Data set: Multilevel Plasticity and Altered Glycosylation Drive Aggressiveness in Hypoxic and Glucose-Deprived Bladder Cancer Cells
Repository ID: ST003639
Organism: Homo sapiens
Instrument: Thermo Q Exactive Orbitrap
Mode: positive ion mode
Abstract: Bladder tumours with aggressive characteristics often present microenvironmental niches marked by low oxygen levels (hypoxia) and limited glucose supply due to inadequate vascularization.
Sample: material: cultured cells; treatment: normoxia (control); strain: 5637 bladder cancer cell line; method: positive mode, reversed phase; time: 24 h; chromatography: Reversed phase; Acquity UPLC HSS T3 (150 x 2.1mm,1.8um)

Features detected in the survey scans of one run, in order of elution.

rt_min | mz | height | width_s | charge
17.48 | 136.084 | 6.5e4 | 27 | -
17.48 | 351.839 | 6.4e4 | 10 | -
17.50 | 113.996 | 2.0e5 | 42 | -
17.50 | 140.115 | 8.3e4 | 36 | -
17.50 | 119.050 | 6.2e4 | 15 | -
17.52 | 90.009 | 2.1e5 | 10 | -
17.52 | 141.953 | 1.0e5 | 22 | -
17.52 | 537.166 | 6.0e4 | 9 | -
17.54 | 265.966 | 6.2e4 | 27 | -
17.56 | 202.012 | 7.3e4 | 9 | -
17.56 | 121.966 | 7.0e4 | 23 | -
17.56 | 247.206 | 5.8e4 | 14 | -
17.59 | 130.977 | 1.3e5 | 10 | -
17.59 | 292.060 | 6.0e4 | 14 | -
17.61 | 172.112 | 7.4e4 | 22 | -
17.61 | 186.009 | 6.7e4 | 6 | -
17.61 | 257.071 | 5.5e4 | 5 | -
17.63 | 132.081 | 6.6e4 | 17 | -
17.63 | 229.039 | 6.1e4 | 13 | -
17.65 | 119.040 | 7.3e4 | 6 | -
17.67 | 139.020 | 9.2e4 | 24 | -
17.67 | 99.034 | 7.5e4 | 8 | -
17.67 | 183.138 | 7.2e4 | 14 | -
17.67 | 172.169 | 6.5e4 | 33 | -
17.67 | 219.113 | 6.5e4 | 15 | -
17.67 | 247.904 | 6.3e4 | 17 | -
17.69 | 498.460 | 8.0e4 | 26 | -
17.69 | 237.116 | 6.0e4 | 13 | -
17.71 | 528.499 | 8.3e4 | 11 | -
17.71 | 136.038 | 7.9e4 | 11 | -
17.71 | 179.118 | 6.2e4 | 9 | -
17.73 | 136.005 | 1.2e5 | 14 | -
17.76 | 141.915 | 9.7e4 | 20 | -
17.76 | 119.029 | 7.1e4 | 17 | -
17.78 | 179.143 | 6.0e4 | 12 | -
17.80 | 105.956 | 6.4e4 | 12 | -
